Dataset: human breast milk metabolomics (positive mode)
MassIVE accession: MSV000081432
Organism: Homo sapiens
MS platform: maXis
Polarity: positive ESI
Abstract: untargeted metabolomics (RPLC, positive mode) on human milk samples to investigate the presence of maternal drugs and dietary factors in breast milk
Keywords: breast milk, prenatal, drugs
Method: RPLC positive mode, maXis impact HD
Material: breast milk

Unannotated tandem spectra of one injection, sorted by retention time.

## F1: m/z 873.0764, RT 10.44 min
(87.045,20)
(88.054,9)
(99.083,10)
(118.093,7)
(145.089,12)
(200.121,13)
(203.130,23)
(213.017,7)
(229.142,14)
(233.184,8)
(254.111,8)
(261.170,12)
(301.078,7)
(319.206,8)
(365.136,8)
(374.255,7)
(394.878,7)
(399.231,9)
(419.272,7)
(475.279,8)
(476.288,8)
(533.321,8)
(534.411,7)
(591.383,8)
(808.404,7)
(825.546,8)
(870.601,7)
(873.076,100)

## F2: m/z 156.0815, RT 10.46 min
(48.056,8)
(103.051,7)
(104.051,18)
(115.060,9)
(117.056,9)
(127.055,7)
(128.061,17)
(129.069,20)
(143.075,10)
(153.057,6)
(154.065,9)
(156.083,100)

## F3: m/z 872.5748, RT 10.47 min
(87.046,21)
(99.081,17)
(115.075,10)
(145.089,16)
(171.109,12)
(185.896,10)
(203.037,11)
(203.131,15)
(204.139,11)
(226.953,10)
(229.140,28)
(257.031,10)
(261.172,13)
(320.205,10)
(341.196,11)
(359.207,12)
(360.191,10)
(367.193,11)
(399.239,18)
(417.247,17)
(476.303,12)
(572.414,14)
(649.406,14)
(707.447,22)
(747.467,11)
(820.316,11)
(823.536,13)
(872.576,100)

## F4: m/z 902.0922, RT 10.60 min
(87.046,17)
(88.048,15)
(100.088,13)
(117.090,11)
(139.074,11)
(145.085,11)
(184.892,14)
(203.128,12)
(204.133,19)
(226.957,13)
(229.151,16)
(255.157,11)
(261.170,20)
(288.187,13)
(311.089,11)
(352.174,16)
(360.224,12)
(371.237,12)
(373.208,11)
(387.208,11)
(411.085,12)
(418.252,11)
(475.272,16)
(591.368,12)
(765.507,15)
(821.533,16)
(826.600,14)
(902.092,100)

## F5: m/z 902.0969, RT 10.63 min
(87.045,23)
(93.903,10)
(100.084,12)
(117.090,9)
(137.056,9)
(177.121,10)
(200.119,11)
(203.130,18)
(226.953,9)
(229.149,9)
(243.940,9)
(258.168,9)
(287.190,13)
(295.964,12)
(320.208,9)
(341.193,15)
(342.770,9)
(429.876,9)
(430.907,11)
(475.279,9)
(487.333,9)
(499.231,10)
(515.312,15)
(533.326,14)
(592.408,9)
(669.079,9)
(899.107,9)
(902.098,100)

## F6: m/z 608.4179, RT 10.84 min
(87.044,8)
(132.986,6)
(172.125,6)
(191.926,7)
(237.104,6)
(261.149,5)
(281.945,7)
(289.201,7)
(293.027,5)
(297.251,6)
(301.164,6)
(301.889,6)
(326.126,6)
(343.222,7)
(345.145,8)
(349.241,7)
(373.228,5)
(375.063,7)
(406.300,6)
(414.309,7)
(441.017,5)
(533.400,6)
(541.437,6)
(570.637,6)
(602.456,6)
(604.189,6)
(606.439,6)
(608.418,100)

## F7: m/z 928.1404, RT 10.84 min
(81.069,21)
(87.045,100)
(99.095,19)
(139.074,17)
(175.131,17)
(197.077,17)
(197.121,16)
(200.123,21)
(203.134,43)
(204.127,19)
(206.139,18)
(215.160,18)
(219.121,19)
(229.136,20)
(255.159,38)
(259.164,19)
(261.173,25)
(287.685,18)
(342.918,19)
(412.284,20)
(417.240,27)
(431.299,17)
(496.082,16)
(531.313,19)
(747.505,19)
(823.530,27)
(845.081,22)
(881.577,18)

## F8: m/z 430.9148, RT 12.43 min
(90.978,41)
(107.967,17)
(132.989,11)
(154.974,10)
(158.964,32)
(161.021,10)
(162.998,20)
(165.089,11)
(177.092,10)
(184.895,9)
(185.986,11)
(218.160,10)
(223.001,10)
(223.171,12)
(226.950,29)
(229.086,10)
(240.088,12)
(259.129,9)
(279.149,11)
(347.098,10)
(365.108,100)
(369.234,9)
(373.963,9)
(380.972,10)
(384.223,13)
(385.198,11)
(429.289,24)
(429.310,13)

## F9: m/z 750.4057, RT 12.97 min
(87.048,4)
(113.943,4)
(135.080,4)
(137.058,4)
(158.961,5)
(186.121,5)
(199.125,4)
(215.143,4)
(253.151,5)
(276.128,6)
(311.005,5)
(317.252,5)
(323.085,5)
(365.102,5)
(539.334,5)
(593.182,4)
(611.117,4)
(612.007,4)
(681.476,4)
(693.340,4)
(696.319,4)
(709.380,100)
(710.285,4)
(710.380,29)
(711.379,40)
(711.900,5)
(712.380,19)
(748.486,6)

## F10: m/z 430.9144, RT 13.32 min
(87.046,18)
(90.979,40)
(137.021,17)
(147.005,12)
(158.965,76)
(159.973,13)
(161.025,21)
(184.045,14)
(226.952,39)
(254.101,14)
(261.072,13)
(292.194,12)
(293.061,12)
(295.120,12)
(310.330,13)
(312.343,14)
(317.203,16)
(325.137,14)
(355.203,16)
(363.258,13)
(365.106,100)
(366.116,23)
(370.358,13)
(372.300,13)
(384.207,14)
(428.345,12)
(429.284,31)
(429.318,21)

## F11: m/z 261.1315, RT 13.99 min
(105.073,35)
(107.090,13)
(107.968,12)
(109.053,11)
(116.914,11)
(123.113,11)
(128.064,11)
(133.065,11)
(145.059,12)
(146.074,10)
(148.077,12)
(149.068,12)
(160.091,11)
(161.058,9)
(161.096,21)
(164.109,20)
(171.112,13)
(178.131,10)
(179.110,11)
(184.112,12)
(189.091,13)
(203.154,9)
(204.104,12)
(204.866,11)
(216.104,12)
(220.167,23)
(258.947,10)
(261.131,100)
